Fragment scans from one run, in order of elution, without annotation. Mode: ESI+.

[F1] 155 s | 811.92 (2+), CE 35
strong (>30%): 736.67 737.45
medium (5-30%): 666.00 666.99 672.01 680.18 680.79 681.45 723.28 788.80 794.01 1066.44 1067.53 1164.70 1165.51 1166.54 1223.52
weak (<5%): 1222.63

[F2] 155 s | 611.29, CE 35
strong (>30%): 397.18 398.24 399.23 449.18 450.17 579.39
medium (5-30%): 195.16 196.11 236.23 366.21 367.22 368.22 369.20 370.22 437.17 438.22 448.14 578.48

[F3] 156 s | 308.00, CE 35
strong (>30%): 244.10 265.93 279.99
medium (5-30%): 175.05 202.10 208.06 209.08 245.07
weak (<5%): 180.08 216.13 238.06

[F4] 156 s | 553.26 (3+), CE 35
strong (>30%): 456.98 529.67 533.80 541.74 575.47 621.70 632.09 676.36 677.11 690.27 690.92 701.42 733.09
medium (5-30%): 425.77 460.83 481.08 681.59 747.03

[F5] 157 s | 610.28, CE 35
strong (>30%): 397.26 398.23 448.24 449.21
medium (5-30%): 195.10 236.14 365.22 366.26 368.21 369.25 436.19 437.23 577.28 578.24
weak (<5%): 196.19 224.20 413.27 593.32

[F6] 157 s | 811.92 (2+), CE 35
strong (>30%): 680.73 736.68 737.45
medium (5-30%): 666.60 679.91 681.51 723.22 789.00 794.03 1066.51 1067.55 1165.49 1166.56 1222.62 1223.53
weak (<5%): 728.43 1164.54 1167.61

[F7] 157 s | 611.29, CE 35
strong (>30%): 398.27 399.22 449.16 450.14 579.27
medium (5-30%): 195.17 196.19 365.26 366.22 367.23 369.17 370.19 397.26 437.17 438.15 448.16 578.41 594.30

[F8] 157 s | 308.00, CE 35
strong (>30%): 202.04 244.08 265.90 279.99
medium (5-30%): 175.10 208.08 209.20 245.12
weak (<5%): 180.17 216.08 223.06 238.07

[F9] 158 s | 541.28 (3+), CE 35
strong (>30%): 736.53
medium (5-30%): 491.36 509.61 525.44 737.37
weak (<5%): 404.83 497.76 582.85 626.34 679.80

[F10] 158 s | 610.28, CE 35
strong (>30%): 397.22 398.31 448.21 449.20
medium (5-30%): 195.16 196.20 365.26 366.20 368.21 369.30 436.39 437.26 578.27
weak (<5%): 236.24 237.14 336.73 381.10 592.34

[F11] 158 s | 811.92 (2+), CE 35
strong (>30%): 680.92 736.62 737.36
medium (5-30%): 666.11 666.95 680.19 723.11 728.63 738.01 788.91 794.03 1066.49 1067.53 1164.56 1165.62 1166.59 1223.55
weak (<5%): 1222.64

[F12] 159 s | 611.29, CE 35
strong (>30%): 397.26 398.28 399.27 449.22 450.20 579.21
medium (5-30%): 195.10 196.10 236.29 365.17 366.31 367.32 369.21 370.21 437.14 438.23 448.23 578.41

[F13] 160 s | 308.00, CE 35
strong (>30%): 244.00 265.94 279.99
medium (5-30%): 175.16 202.05 208.13 209.20 245.11
weak (<5%): 180.02 216.02 223.06 238.06

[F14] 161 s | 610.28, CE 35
strong (>30%): 397.25 398.31 448.24 449.23 578.27
medium (5-30%): 195.08 236.16 365.26 366.18 368.25 369.32 436.22 437.16 577.44
weak (<5%): 196.11 435.33 592.12 593.27

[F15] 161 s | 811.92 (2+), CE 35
strong (>30%): 680.94 737.14
medium (5-30%): 666.60 680.09 723.36 737.93 788.96 794.51 1066.50 1067.56 1164.69 1165.58 1166.53 1223.54
weak (<5%): 793.75 995.38 1167.60 1222.56

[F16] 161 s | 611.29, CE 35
strong (>30%): 397.18 398.22 399.24 449.24 450.26 579.36
medium (5-30%): 195.14 196.11 365.12 366.19 367.22 368.21 369.16 370.28 436.25 437.18 438.19 448.32

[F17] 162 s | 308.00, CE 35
strong (>30%): 244.08 266.00 280.01
medium (5-30%): 175.13 202.03 208.14 209.26 245.13
weak (<5%): 180.17 216.03 223.09 238.08

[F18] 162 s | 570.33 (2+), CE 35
strong (>30%): 541.48
medium (5-30%): 482.98 505.97 561.49
weak (<5%): 408.43 449.08 491.98 539.35 540.03 548.15

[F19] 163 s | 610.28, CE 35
strong (>30%): 397.21 398.24 448.24 449.24 578.27
medium (5-30%): 195.10 196.10 236.21 365.28 366.19 368.21 369.18 436.17 437.19 577.50
weak (<5%): 224.26 237.23 435.18

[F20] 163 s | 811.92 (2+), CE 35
strong (>30%): 680.95 736.61 737.46
medium (5-30%): 666.56 667.43 680.15 723.53 728.71 788.93 794.24 802.54 1066.56 1067.54 1164.66 1165.57 1166.52 1167.67 1223.51

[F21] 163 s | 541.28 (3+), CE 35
strong (>30%): 736.51
medium (5-30%): 491.32 509.64 525.63
weak (<5%): 497.91 679.80 680.42

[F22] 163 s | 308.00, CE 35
strong (>30%): 202.02 244.10 266.06 279.99
medium (5-30%): 175.15 208.14 209.17 245.19
weak (<5%): 180.27 223.09 237.94

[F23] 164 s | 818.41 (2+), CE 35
strong (>30%): 679.69 736.45 777.99 786.61 1164.48
medium (5-30%): 472.18 665.92 680.43 687.63 722.35 723.01 744.26 801.10 994.44 1065.46 1165.54 1221.51 1222.55

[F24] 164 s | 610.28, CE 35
strong (>30%): 397.20 398.28 448.15 449.23 578.23
medium (5-30%): 195.15 236.24 237.21 365.26 366.28 368.14 369.27 436.09 437.21
weak (<5%): 196.09 577.04 592.25 593.28

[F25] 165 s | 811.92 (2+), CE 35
strong (>30%): 680.48 736.72 737.45
medium (5-30%): 666.31 667.01 681.40 723.32 788.81 789.43 794.20 1067.71 1164.78 1165.57 1166.47 1222.37 1223.47
weak (<5%): 728.32 738.50

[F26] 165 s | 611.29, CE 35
strong (>30%): 397.24 398.28 399.23 449.21 450.18 579.33
medium (5-30%): 195.13 196.18 236.22 365.19 366.23 367.24 369.22 370.23 437.15 438.16 448.21 578.56

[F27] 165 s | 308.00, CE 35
strong (>30%): 244.07 265.99 279.96
medium (5-30%): 175.12 202.02 208.08 209.16 245.14
weak (<5%): 180.12 216.05 222.97 237.97

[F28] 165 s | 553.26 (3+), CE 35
strong (>30%): 426.04 467.93 533.10 538.32 541.49 575.49 622.00 632.00 676.37 676.99 681.58 690.21 691.03 701.47 724.55 747.26
medium (5-30%): 519.53 682.69

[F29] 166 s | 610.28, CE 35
strong (>30%): 397.23 398.22 448.22 449.18 578.23
medium (5-30%): 195.08 196.22 236.15 365.25 366.25 368.18 369.27 436.21 437.21 577.23
weak (<5%): 237.26 435.27 593.29

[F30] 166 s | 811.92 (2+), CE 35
strong (>30%): 680.14 680.92 736.83 737.52 788.95
medium (5-30%): 666.13 666.79 723.22 728.75 793.70 794.51 1066.46 1067.46 1164.46 1165.46 1166.46 1222.55 1223.59

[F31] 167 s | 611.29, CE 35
strong (>30%): 397.23 398.23 399.22 448.30 449.29 450.15 579.24
medium (5-30%): 195.07 196.10 236.13 365.24 366.26 367.22 369.24 370.31 437.13 438.22 578.50

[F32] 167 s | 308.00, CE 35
strong (>30%): 244.05 266.00 280.08
medium (5-30%): 175.10 202.08 208.10 209.19 245.02
weak (<5%): 180.14 238.05

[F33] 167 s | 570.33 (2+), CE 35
strong (>30%): 541.51
medium (5-30%): 482.96 505.96 539.55 561.55
weak (<5%): 408.43 448.98 491.72

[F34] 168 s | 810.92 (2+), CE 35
strong (>30%): 679.79 680.46 736.31 736.94 1164.48
medium (5-30%): 665.96 722.57 727.95 787.82 788.44 793.13 994.40 995.49 1065.46 1066.62 1165.47 1221.52 1222.44

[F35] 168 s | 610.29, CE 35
strong (>30%): 397.25 398.33 448.17 449.25 578.17
medium (5-30%): 195.14 236.16 365.37 366.27 369.22 436.32 437.23
weak (<5%): 196.22 237.27 368.22 434.59 592.40 593.22

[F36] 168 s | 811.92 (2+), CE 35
strong (>30%): 680.15 680.97 736.82 737.50
medium (5-30%): 666.18 667.04 723.17 728.63 788.87 793.82 794.61 1066.48 1067.42 1164.50 1165.51 1166.51 1223.55
weak (<5%): 1222.52

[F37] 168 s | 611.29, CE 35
strong (>30%): 397.26 398.26 399.25 449.19 450.16 579.25
medium (5-30%): 195.09 196.24 236.18 366.23 367.27 368.28 369.20 370.19 436.13 437.25 438.21 448.22

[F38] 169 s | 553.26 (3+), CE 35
strong (>30%): 575.39 632.09 690.53
medium (5-30%): 425.95 451.35 457.00 468.07 489.31 532.31 538.55 542.18 621.72 676.53 681.60 701.32 702.13 733.06 747.00

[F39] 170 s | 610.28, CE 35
strong (>30%): 397.18 398.24 448.20 449.21 578.32
medium (5-30%): 195.15 196.18 236.14 237.17 365.23 366.32 369.26 437.26
weak (<5%): 368.22 405.26 436.22 592.28 593.20

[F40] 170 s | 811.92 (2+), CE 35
strong (>30%): 680.56 736.68 737.45
medium (5-30%): 666.25 666.86 681.37 723.17 728.65 788.75 789.41 794.05 1067.47 1165.51 1166.53 1223.51
weak (<5%): 1066.54 1164.49 1222.54

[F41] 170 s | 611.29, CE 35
strong (>30%): 397.26 398.26 399.25 449.24 450.18 579.31
medium (5-30%): 195.12 196.22 236.21 366.22 367.32 369.18 370.33 436.23 437.14 438.24 448.21 578.48

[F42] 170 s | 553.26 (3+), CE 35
strong (>30%): 467.92 532.35 533.41 575.80 622.16 631.89 681.96 690.43 732.99
medium (5-30%): 451.46 457.01 474.07 508.77 529.56 542.10 547.25 639.08 747.32

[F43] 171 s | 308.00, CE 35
strong (>30%): 244.05 265.94 280.12
medium (5-30%): 175.15 202.03 208.21 209.15 245.00
weak (<5%): 180.17 223.07 238.01

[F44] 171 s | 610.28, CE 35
strong (>30%): 397.21 398.19 448.19 449.21 578.23
medium (5-30%): 195.15 196.14 236.22 365.22 366.25 368.20 369.24 436.24 437.21 577.25
weak (<5%): 237.15 435.34 592.18

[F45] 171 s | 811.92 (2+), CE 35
strong (>30%): 680.98 736.66 737.43
medium (5-30%): 666.11 666.83 680.30 722.90 723.56 728.21 788.78 789.46 793.83 1067.61 1165.51 1166.56 1223.66
weak (<5%): 1066.53 1222.50

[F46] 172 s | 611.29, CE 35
strong (>30%): 397.21 398.23 399.23 449.23 450.28 579.35
medium (5-30%): 195.22 196.18 197.26 366.29 367.22 369.13 370.25 436.18 437.13 438.23 448.15 593.18

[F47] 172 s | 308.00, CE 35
strong (>30%): 244.12 265.96 279.97
medium (5-30%): 175.11 202.12 208.08 209.07 245.09
weak (<5%): 180.13 216.06 223.09 238.11

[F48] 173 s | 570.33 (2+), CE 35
strong (>30%): 541.50
medium (5-30%): 482.94 506.03 539.56 561.50
weak (<5%): 408.32 440.43 449.01 491.82 548.49

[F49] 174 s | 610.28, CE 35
strong (>30%): 397.20 398.34 448.31 449.23 578.45
medium (5-30%): 195.18 196.25 236.24 237.21 366.26 368.39 369.28 436.08 437.24 577.72 592.25 593.27
weak (<5%): 365.29

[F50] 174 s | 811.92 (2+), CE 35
strong (>30%): 737.19
medium (5-30%): 666.56 680.18 680.95 723.50 738.02 788.99 794.23 1165.52 1166.58
weak (<5%): 682.02 722.67 802.46 1066.55 1067.60 1164.60 1222.68 1223.49

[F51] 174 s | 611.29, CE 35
strong (>30%): 397.18 398.24 399.31 449.22 450.20 579.24
medium (5-30%): 195.14 196.17 366.29 367.23 369.22 370.24 436.09 437.05 438.28 448.22
weak (<5%): 236.22 593.18

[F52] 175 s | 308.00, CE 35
strong (>30%): 202.01 244.08 265.96 279.97
medium (5-30%): 175.17 208.09 209.18 245.15
weak (<5%): 180.09 238.00

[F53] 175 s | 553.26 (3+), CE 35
strong (>30%): 451.46 541.94 575.40 631.76 676.55 690.44 701.45
medium (5-30%): 425.83 457.13 460.59 498.55 529.49 538.38 621.75 622.41 632.53 681.68 732.94

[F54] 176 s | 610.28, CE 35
strong (>30%): 397.20 398.21 448.16 449.16 578.40
medium (5-30%): 195.13 196.14 236.27 365.15 366.28 368.23 369.17 436.20 437.21 577.45
weak (<5%): 237.26 337.30 592.25

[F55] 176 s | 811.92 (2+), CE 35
strong (>30%): 680.52 736.83 737.54 788.96
medium (5-30%): 666.04 667.03 681.44 723.22 728.19 794.17 1066.40 1067.53 1164.51 1165.49 1166.52 1222.66 1223.64
weak (<5%): 722.39

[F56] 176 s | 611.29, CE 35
strong (>30%): 397.25 398.23 399.20 449.27 450.19 579.20
medium (5-30%): 195.16 196.19 236.28 237.32 366.31 367.24 368.19 369.17 370.28 437.11 438.13 448.21

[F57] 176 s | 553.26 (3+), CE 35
strong (>30%): 481.37 533.70 541.63 690.42
medium (5-30%): 371.54 492.07 495.13 498.15 528.21 529.97 621.76 631.73 639.06 676.29 677.15 682.43 732.70 758.52

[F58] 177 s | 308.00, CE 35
strong (>30%): 244.07 266.00 280.04
medium (5-30%): 175.09 202.01 208.15 209.17 245.06
weak (<5%): 180.09 216.06 223.02 238.10

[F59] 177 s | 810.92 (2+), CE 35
strong (>30%): 680.01 736.62
medium (5-30%): 666.08 722.54 727.66 788.08 793.54 1065.40 1164.49 1165.57 1221.44 1222.53
weak (<5%): 308.33 680.87 789.00 792.87 994.41 1066.40

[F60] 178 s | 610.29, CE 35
strong (>30%): 397.25 398.22 448.11 449.23 578.27
medium (5-30%): 195.20 196.16 236.23 365.22 366.31 368.32 369.26 436.18 437.19 577.25
weak (<5%): 237.15 592.23 593.24

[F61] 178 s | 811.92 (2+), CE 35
strong (>30%): 680.18 680.93 736.79 737.50 788.86
medium (5-30%): 666.18 666.93 723.23 728.55 793.77 794.48 1066.40 1067.40 1164.43 1165.47 1166.48 1222.70 1223.56

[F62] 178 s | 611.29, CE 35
strong (>30%): 397.27 398.23 399.19 449.21 450.17 579.31
medium (5-30%): 195.18 196.26 236.17 365.24 366.22 367.16 369.12 370.24 436.17 437.13 438.23 448.21

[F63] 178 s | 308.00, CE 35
strong (>30%): 202.11 244.05 266.00 280.03
medium (5-30%): 175.12 208.15 209.23 245.08
weak (<5%): 180.19 238.09

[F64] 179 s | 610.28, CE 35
strong (>30%): 397.25 398.31 448.22 449.18
medium (5-30%): 195.12 196.14 236.24 237.20 365.24 366.32 368.30 369.27 436.18 437.23 578.20
weak (<5%): 435.21 577.48 592.31

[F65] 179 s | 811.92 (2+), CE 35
strong (>30%): 680.53 736.70 737.41
medium (5-30%): 666.27 666.95 681.41 723.36 789.04 794.13 1066.57 1067.48 1164.67 1165.50 1166.52
weak (<5%): 728.07 738.43 1222.56 1223.55

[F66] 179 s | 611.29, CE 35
strong (>30%): 397.17 398.23 399.24 449.27 450.21 579.30
medium (5-30%): 195.07 196.18 236.26 366.20 367.22 368.22 369.23 370.23 437.20 438.20 448.29 578.47

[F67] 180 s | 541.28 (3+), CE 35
strong (>30%): 736.47
medium (5-30%): 491.29 509.59
weak (<5%): 456.25 497.64 525.09 525.73 679.80 680.42 737.45

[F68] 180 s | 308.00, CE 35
strong (>30%): 244.09 265.93 279.98
medium (5-30%): 175.03 202.09 208.07 209.13 245.04
weak (<5%): 180.17 216.10 223.12 238.10

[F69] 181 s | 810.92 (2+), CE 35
strong (>30%): 679.78 736.52
medium (5-30%): 666.03 680.43 722.37 723.08 728.00 737.44 787.83 788.44 793.20 1065.46 1164.53 1165.51 1221.47
weak (<5%): 994.32 1066.53 1222.49

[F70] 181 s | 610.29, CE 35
strong (>30%): 397.24 398.27 448.23 449.20 578.23
medium (5-30%): 195.17 196.18 236.21 365.20 366.24 368.28 369.30 436.17 437.03
weak (<5%): 237.31 348.84 435.45 592.46

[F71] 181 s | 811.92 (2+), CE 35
strong (>30%): 680.65 736.79 737.47
medium (5-30%): 666.12 666.84 679.77 681.44 723.22 738.48 789.00 794.20 1066.51 1067.47 1165.50 1166.56 1167.62 1222.73 1223.71

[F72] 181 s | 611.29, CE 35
strong (>30%): 397.21 398.21 399.19 449.22 450.20 579.29
medium (5-30%): 195.29 196.28 365.23 366.30 367.23 369.12 370.17 436.12 437.14 438.18 448.33 578.56

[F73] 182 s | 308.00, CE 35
strong (>30%): 244.06 265.94 279.99
medium (5-30%): 175.14 202.00 208.15 209.17 245.15
weak (<5%): 180.16 216.13 238.04

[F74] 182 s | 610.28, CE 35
strong (>30%): 397.19 398.20 448.20 449.27 578.24
medium (5-30%): 195.14 196.18 236.13 365.21 366.16 368.14 369.15 436.11 437.14 577.34
weak (<5%): 237.26 592.26 593.29

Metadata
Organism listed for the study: Spinacia oleracea
Acquired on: LTQ-FT (Thermo Fisher Scientific)
Run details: cultivar: Nihon; organism: Spinacia oleracea; tissue: leaf
Data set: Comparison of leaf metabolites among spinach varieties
